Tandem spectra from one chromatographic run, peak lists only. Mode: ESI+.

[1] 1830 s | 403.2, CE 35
moz = { 131.0, 132.1, 133.1, 237.0, 238.1, 255.2, 256.1, 264.4, 337.6, 338.3, 339.2, 349.2, 350.1, 357.3, 358.3, 367.1, 368.0, 385.4 };
I = { 7, 7, 3, 17, 63, 9, 20, 5, 11, 8, 5, 20, 71, 6, 7, 39, 100, 5 };

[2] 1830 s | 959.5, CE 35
moz = { 457.5, 496.9, 562.4, 575.6, 590.2, 597.6, 637.7, 645.3, 655.6, 697.6, 772.5, 829.1, 871.1, 872.4, 897.6, 899.7, 901.4, 902.5, 903.8, 927.2, 941.8, 943.6 };
I = { 10, 9, 10, 13, 26, 15, 10, 17, 71, 28, 10, 100, 10, 29, 10, 64, 20, 28, 9, 20, 12, 9 };

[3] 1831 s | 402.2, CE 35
moz = { 130.2, 131.1, 132.0, 236.2, 237.1, 253.9, 255.1, 271.9, 321.2, 336.6, 337.3, 339.3, 348.5, 349.2, 357.1, 365.7, 366.4, 367.0, 383.5, 384.4, 393.0 };
I = { 4, 7, 6, 15, 56, 4, 22, 3, 4, 4, 9, 14, 21, 52, 12, 5, 26, 100, 5, 7, 5 };

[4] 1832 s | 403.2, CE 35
moz = { 131.0, 132.0, 237.0, 238.1, 239.1, 255.0, 256.1, 257.1, 265.4, 339.1, 341.3, 349.1, 350.1, 351.1, 357.2, 358.2, 359.2, 366.4, 367.1, 368.1, 369.2, 385.3 };
I = { 8, 14, 39, 46, 32, 15, 19, 10, 8, 25, 34, 43, 60, 38, 18, 8, 15, 18, 71, 100, 40, 9 };

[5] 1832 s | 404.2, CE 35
moz = { 132.1, 133.1, 237.5, 238.3, 239.2, 256.3, 257.1, 264.8, 265.8, 323.3, 338.8, 339.9, 341.2, 350.3, 351.1, 358.5, 359.3, 360.5, 367.3, 368.2, 369.1, 386.4 };
I = { 11, 6, 5, 28, 57, 11, 21, 8, 4, 8, 30, 4, 98, 29, 70, 10, 26, 6, 6, 64, 100, 10 };

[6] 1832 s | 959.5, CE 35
moz = { 453.1, 561.9, 589.2, 590.4, 632.8, 645.2, 646.5, 740.1, 753.7, 785.4, 813.3, 827.4, 828.4, 871.4, 873.9, 884.7, 901.3, 913.3, 914.5, 936.3, 940.7, 941.8 };
I = { 15, 16, 14, 16, 13, 100, 16, 12, 12, 12, 24, 12, 52, 37, 13, 40, 19, 27, 35, 14, 18, 14 };

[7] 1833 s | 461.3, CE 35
moz = { 237.2, 238.0, 255.5, 256.2, 296.0, 297.0, 302.2, 320.2, 337.5, 338.2, 354.8, 355.8, 371.9, 375.3, 382.3, 389.9, 400.0, 405.3, 418.3, 445.3 };
I = { 7, 28, 17, 26, 22, 35, 4, 15, 4, 9, 10, 100, 5, 6, 4, 4, 5, 5, 5, 13 };

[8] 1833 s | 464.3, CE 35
moz = { 171.2, 191.1, 238.3, 239.2, 256.0, 257.1, 297.1, 298.1, 303.3, 321.2, 332.2, 339.0, 355.7, 356.9, 376.2, 383.2, 401.2, 406.3, 418.5, 419.3, 445.7, 446.6 };
I = { 15, 5, 12, 29, 16, 34, 22, 31, 4, 13, 5, 14, 11, 100, 8, 6, 6, 7, 5, 9, 6, 12 };

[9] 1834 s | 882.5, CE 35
moz = { 275.3, 279.1, 293.3, 455.3, 469.2, 487.2, 488.2, 501.2, 502.3, 515.2, 516.3, 571.1, 572.1, 589.2, 619.4, 795.6, 796.4, 797.4, 836.7, 837.5, 838.5, 839.5 };
I = { 6, 7, 6, 11, 9, 28, 6, 83, 18, 100, 19, 92, 18, 7, 10, 6, 11, 5, 5, 16, 20, 13 };

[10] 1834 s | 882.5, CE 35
moz = { 275.4, 279.3, 319.2, 323.3, 337.0, 383.3, 441.4, 455.3, 469.2, 487.3, 501.2, 515.1, 525.2, 569.2, 570.5, 571.1, 589.1, 795.6, 796.4, 836.4, 837.5, 838.5 };
I = { 8, 8, 9, 6, 4, 9, 5, 16, 4, 30, 83, 100, 5, 5, 10, 81, 10, 7, 16, 6, 28, 22 };

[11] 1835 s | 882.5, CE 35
moz = { 263.1, 275.3, 279.1, 323.2, 395.2, 455.3, 469.2, 487.2, 488.1, 501.3, 502.3, 515.1, 516.2, 571.2, 572.2, 589.3, 590.2, 619.4, 796.5, 838.9, 839.7, 840.7 };
I = { 6, 9, 15, 7, 6, 11, 7, 31, 13, 95, 31, 100, 47, 95, 35, 9, 6, 17, 8, 23, 16, 7 };

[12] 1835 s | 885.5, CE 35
moz = { 275.3, 279.0, 319.3, 455.3, 469.3, 487.1, 488.1, 501.3, 502.4, 503.4, 515.1, 516.2, 571.1, 572.2, 573.2, 589.3, 601.3, 619.2, 620.3, 839.6, 840.5, 867.1 };
I = { 13, 16, 8, 13, 9, 33, 9, 94, 19, 10, 96, 28, 100, 45, 10, 27, 8, 58, 10, 11, 26, 9 };

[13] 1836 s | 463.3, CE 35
moz = { 220.1, 232.3, 233.4, 237.4, 238.1, 256.0, 278.1, 296.2, 297.2, 320.1, 331.2, 338.1, 354.3, 355.2, 355.9, 372.0, 400.3, 418.3, 428.1, 445.3, 446.1, 454.2 };
I = { 5, 15, 19, 16, 35, 49, 6, 32, 31, 22, 6, 19, 8, 12, 100, 7, 6, 12, 5, 30, 5, 8 };

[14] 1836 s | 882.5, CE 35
moz = { 275.3, 279.2, 319.1, 439.2, 455.3, 461.1, 469.1, 487.1, 501.2, 502.1, 515.2, 516.3, 571.1, 572.2, 589.2, 619.3, 796.4, 837.4, 838.5, 839.5, 863.6, 864.5 };
I = { 20, 6, 9, 6, 6, 6, 11, 26, 82, 15, 97, 25, 100, 17, 51, 12, 13, 24, 32, 26, 6, 7 };

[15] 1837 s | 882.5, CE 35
moz = { 275.3, 279.2, 289.3, 293.0, 319.0, 323.2, 351.2, 439.1, 455.3, 461.2, 487.2, 501.3, 515.2, 571.2, 589.1, 697.3, 796.5, 836.7, 837.7, 838.6, 863.3, 864.4 };
I = { 17, 8, 6, 5, 7, 7, 6, 9, 12, 5, 16, 82, 91, 100, 59, 7, 16, 6, 24, 25, 6, 14 };

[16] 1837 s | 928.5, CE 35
moz = { 279.0, 319.3, 323.1, 367.1, 499.2, 513.1, 531.1, 532.1, 545.2, 546.3, 559.2, 560.1, 561.3, 615.1, 616.2, 663.3, 839.5, 840.6, 882.5, 883.5, 884.5, 910.5 };
I = { 6, 6, 11, 9, 10, 6, 32, 9, 83, 26, 99, 34, 7, 100, 56, 35, 6, 8, 13, 33, 8, 8 };

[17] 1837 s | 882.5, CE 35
moz = { 275.4, 319.1, 363.3, 439.2, 461.2, 469.1, 487.4, 501.3, 502.2, 514.6, 515.3, 516.2, 525.4, 571.2, 572.2, 589.2, 590.3, 838.4, 839.4, 840.4, 865.6, 866.3 };
I = { 39, 21, 12, 11, 11, 13, 17, 75, 29, 20, 58, 28, 12, 95, 22, 100, 47, 22, 52, 14, 15, 11 };

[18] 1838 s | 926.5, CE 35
moz = { 275.2, 279.1, 319.2, 323.1, 337.1, 499.3, 501.4, 513.4, 531.1, 545.3, 559.1, 613.2, 615.2, 633.2, 723.4, 839.6, 840.5, 879.5, 880.4, 881.5, 882.5, 908.6 };
I = { 5, 5, 4, 7, 6, 12, 4, 10, 21, 93, 95, 9, 100, 5, 6, 12, 11, 4, 4, 36, 38, 11 };

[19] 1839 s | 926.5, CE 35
moz = { 275.2, 279.2, 319.3, 323.1, 351.1, 499.4, 513.3, 531.1, 532.3, 545.2, 546.3, 559.2, 560.2, 615.1, 616.2, 633.1, 663.4, 839.6, 840.5, 881.5, 882.5, 883.4 };
I = { 5, 6, 5, 9, 5, 9, 8, 23, 5, 73, 13, 85, 15, 100, 21, 12, 8, 9, 9, 19, 19, 19 };

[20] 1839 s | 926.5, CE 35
moz = { 275.3, 279.1, 319.4, 323.1, 337.2, 350.9, 367.2, 381.3, 499.3, 513.3, 531.2, 544.6, 545.2, 559.1, 615.2, 633.2, 839.6, 840.4, 880.5, 881.6, 882.5, 908.5 };
I = { 7, 7, 4, 7, 5, 5, 6, 5, 9, 7, 22, 8, 67, 98, 100, 13, 7, 10, 8, 37, 39, 6 };

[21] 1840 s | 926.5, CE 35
moz = { 279.1, 307.2, 323.1, 337.1, 499.4, 531.0, 532.1, 545.2, 546.2, 559.2, 560.2, 561.2, 615.2, 616.2, 617.2, 633.2, 663.3, 840.4, 841.5, 882.5, 883.4, 884.3 };
I = { 9, 10, 23, 10, 12, 20, 11, 67, 40, 100, 33, 8, 87, 27, 10, 18, 25, 8, 9, 20, 41, 7 };

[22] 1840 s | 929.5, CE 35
moz = { 275.2, 323.1, 499.3, 531.2, 545.3, 546.4, 547.3, 559.2, 560.2, 615.2, 616.3, 617.2, 633.3, 634.2, 645.2, 663.3, 664.4, 841.5, 883.4, 884.6, 885.6, 910.8 };
I = { 10, 13, 16, 25, 81, 23, 9, 100, 34, 89, 43, 12, 39, 9, 13, 61, 12, 15, 12, 25, 9, 10 };

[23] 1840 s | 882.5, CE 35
moz = { 275.3, 289.1, 319.2, 321.4, 351.4, 395.3, 439.4, 455.4, 461.2, 469.1, 501.2, 513.2, 515.3, 571.3, 589.1, 590.3, 796.3, 797.5, 838.0, 838.7, 839.4, 865.4 };
I = { 29, 5, 17, 5, 5, 6, 23, 6, 11, 5, 39, 14, 10, 36, 100, 20, 16, 4, 25, 21, 15, 5 };

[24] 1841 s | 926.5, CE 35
moz = { 275.2, 279.3, 319.1, 367.1, 499.3, 505.2, 531.2, 545.2, 546.2, 558.6, 559.2, 560.3, 615.2, 616.2, 633.2, 634.4, 839.5, 840.5, 881.6, 882.5, 883.5, 908.3 };
I = { 17, 9, 10, 8, 9, 10, 23, 86, 11, 11, 75, 15, 100, 29, 69, 16, 13, 21, 39, 46, 29, 10 };

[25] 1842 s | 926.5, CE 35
moz = { 275.3, 279.2, 323.0, 483.6, 505.1, 513.2, 531.2, 532.2, 545.2, 546.3, 559.2, 560.2, 615.2, 616.1, 633.3, 634.3, 663.3, 841.5, 882.8, 883.5, 909.2, 910.5 };
I = { 21, 13, 19, 10, 15, 14, 26, 9, 70, 31, 78, 36, 94, 50, 100, 29, 18, 12, 16, 56, 10, 16 };

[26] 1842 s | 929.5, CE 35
moz = { 275.3, 279.0, 323.3, 499.3, 505.2, 545.2, 546.3, 547.3, 559.1, 560.1, 615.2, 616.3, 633.1, 634.3, 635.3, 645.3, 663.5, 664.4, 840.4, 883.5, 884.4, 911.4 };
I = { 27, 12, 11, 13, 10, 80, 33, 10, 84, 20, 81, 32, 100, 32, 12, 9, 31, 17, 23, 21, 62, 9 };

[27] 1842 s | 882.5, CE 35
moz = { 275.3, 289.2, 319.1, 351.5, 439.2, 461.2, 469.1, 487.1, 501.3, 502.3, 513.2, 515.1, 571.1, 572.3, 589.2, 590.3, 697.5, 795.5, 796.4, 838.5, 839.6, 865.5 };
I = { 27, 7, 8, 5, 6, 12, 5, 5, 29, 12, 4, 10, 31, 13, 100, 16, 6, 4, 9, 23, 18, 4 };

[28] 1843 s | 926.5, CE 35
moz = { 275.3, 289.3, 319.1, 323.0, 333.4, 337.3, 395.3, 439.1, 483.3, 499.4, 505.3, 513.1, 531.0, 545.2, 559.3, 615.3, 633.3, 839.6, 840.6, 881.5, 882.5, 907.5 };
I = { 27, 12, 17, 10, 9, 8, 13, 9, 12, 10, 7, 13, 23, 72, 53, 62, 96, 10, 15, 88, 100, 9 };

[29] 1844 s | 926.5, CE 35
moz = { 275.3, 289.2, 319.2, 323.1, 363.1, 439.3, 505.2, 531.1, 545.2, 546.3, 559.2, 615.2, 616.2, 633.2, 634.4, 839.4, 840.4, 880.6, 881.5, 882.5, 883.5, 908.5 };
I = { 18, 7, 14, 8, 5, 6, 7, 10, 29, 8, 17, 41, 8, 100, 16, 8, 14, 8, 28, 28, 23, 8 };

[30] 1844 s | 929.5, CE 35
moz = { 275.3, 277.2, 279.2, 289.3, 319.2, 395.4, 439.2, 505.2, 545.3, 546.4, 559.1, 615.1, 616.3, 633.2, 634.3, 635.3, 663.3, 840.4, 841.4, 883.5, 884.6, 885.7 };
I = { 12, 7, 8, 7, 8, 7, 8, 10, 31, 7, 11, 26, 19, 100, 38, 16, 6, 9, 7, 19, 29, 9 };

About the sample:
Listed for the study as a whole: Medicago truncatula, blank sample
Mass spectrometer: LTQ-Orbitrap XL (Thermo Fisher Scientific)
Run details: organism: Medicago truncatula; treatment: 13C-labeled; tissue: shoot; cultivar: Jemalong A17
Data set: Medicago truncatula shoot metabolite analysis using stable isotopes
Accession: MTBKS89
